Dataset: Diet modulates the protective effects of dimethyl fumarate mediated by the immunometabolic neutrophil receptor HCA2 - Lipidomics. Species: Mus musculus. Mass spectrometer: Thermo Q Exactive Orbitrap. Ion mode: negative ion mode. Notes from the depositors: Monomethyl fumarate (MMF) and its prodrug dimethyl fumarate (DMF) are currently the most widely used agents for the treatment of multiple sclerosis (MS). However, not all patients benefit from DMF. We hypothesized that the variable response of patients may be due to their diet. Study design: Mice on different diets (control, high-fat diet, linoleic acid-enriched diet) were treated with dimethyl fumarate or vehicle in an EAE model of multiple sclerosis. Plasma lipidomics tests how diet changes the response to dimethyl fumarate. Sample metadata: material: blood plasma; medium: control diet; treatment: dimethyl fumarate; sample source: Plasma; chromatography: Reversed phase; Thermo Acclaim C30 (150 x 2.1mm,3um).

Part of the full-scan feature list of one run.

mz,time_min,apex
1241.5581,14.48,6.3e4
860.6016,14.48,5.6e4
824.4709,14.48,5.3e4
822.5659,14.48,5.3e4
979.6384,14.53,7.0e5
766.5423,14.53,5.7e5
1047.6260,14.53,5.3e5
984.7102,14.53,5.1e5
1115.6133,14.53,4.0e5
1183.6011,14.53,3.1e5
836.6420,14.53,2.9e5
914.6584,14.53,2.7e5
1550.8952,14.53,2.7e5
1251.5869,14.53,2.7e5
1319.5743,14.53,2.0e5
1052.6975,14.53,1.8e5
1470.9075,14.53,1.5e5
882.6293,14.53,1.1e5
656.5134,14.53,1.1e5
1508.9231,14.53,1.1e5
1455.5500,14.53,9.5e4
1523.5391,14.53,8.1e4
1037.5984,14.53,8.0e4
969.6122,14.53,7.5e4
1105.5847,14.53,7.4e4
758.5730,14.53,6.6e4
1173.5729,14.53,6.3e4
901.6245,14.53,6.1e4
527.4484,14.53,5.9e4
1309.5458,14.53,5.8e4
1591.5272,14.53,4.4e4
1445.5185,14.53,4.2e4
1028.4351,14.53,4.0e4
796.5507,14.59,2.3e5
882.5863,14.59,2.3e5
932.5274,14.59,1.2e5
864.5380,14.59,1.1e5
1281.5085,14.59,1.1e5
862.5515,14.59,1.1e5
1000.5158,14.59,8.3e4
1068.5041,14.59,7.1e4
1136.4949,14.59,6.9e4
862.5984,14.59,6.5e4
1022.5927,14.59,5.5e4
898.6548,14.59,5.2e4
1377.5341,14.59,5.2e4
1204.4812,14.59,5.1e4
828.5760,14.59,5.0e4
940.5693,14.63,7.3e5
1008.5571,14.63,6.8e5
818.6295,14.63,6.4e5
1076.5440,14.63,4.6e5
1144.5317,14.63,3.1e5
1016.7288,14.63,1.9e5
950.5738,14.63,1.3e5
962.6477,14.63,9.9e4
886.6181,14.63,9.5e4
1226.5389,14.63,6.9e4
894.6612,14.68,5.2e5
899.6539,14.68,5.1e4
1265.5990,14.72,6.6e5
914.5530,14.72,5.7e5
1333.5870,14.72,4.2e5
1591.2483,14.77,7.6e5
666.5122,14.77,7.1e5
1007.6645,14.77,4.7e5
2010.2818,14.77,4.3e5
983.6198,14.77,4.3e5
842.6294,14.77,4.0e5
802.5628,14.77,2.6e5
872.6402,14.77,2.6e5
704.5609,14.77,2.5e5
942.6535,14.77,2.3e5
936.6312,14.77,2.1e5
985.6237,14.77,1.9e5
1865.2834,14.77,1.9e5
1144.6440,14.77,1.5e5
1011.6423,14.77,1.5e5
2013.2830,14.77,1.2e5
2618.9847,14.81,7.1e5
901.7027,14.81,5.0e5
2686.9686,14.81,4.9e5
1075.6548,14.81,4.0e5
824.6630,14.81,3.8e5
2754.9524,14.81,3.5e5
2823.9375,14.81,3.0e5
987.6328,14.81,2.8e5
798.5971,14.81,2.7e5
1824.3100,14.81,2.2e5
1728.3176,14.81,2.2e5
1888.3249,14.81,2.2e5
1796.3009,14.81,2.1e5
1681.3206,14.81,2.1e5
1662.3294,14.81,1.9e5
1755.3249,14.81,1.8e5
1684.3519,14.81,1.7e5
1820.3327,14.81,1.7e5
1105.8528,14.81,1.5e5
865.6404,14.81,1.5e5
1156.6703,14.81,1.3e5
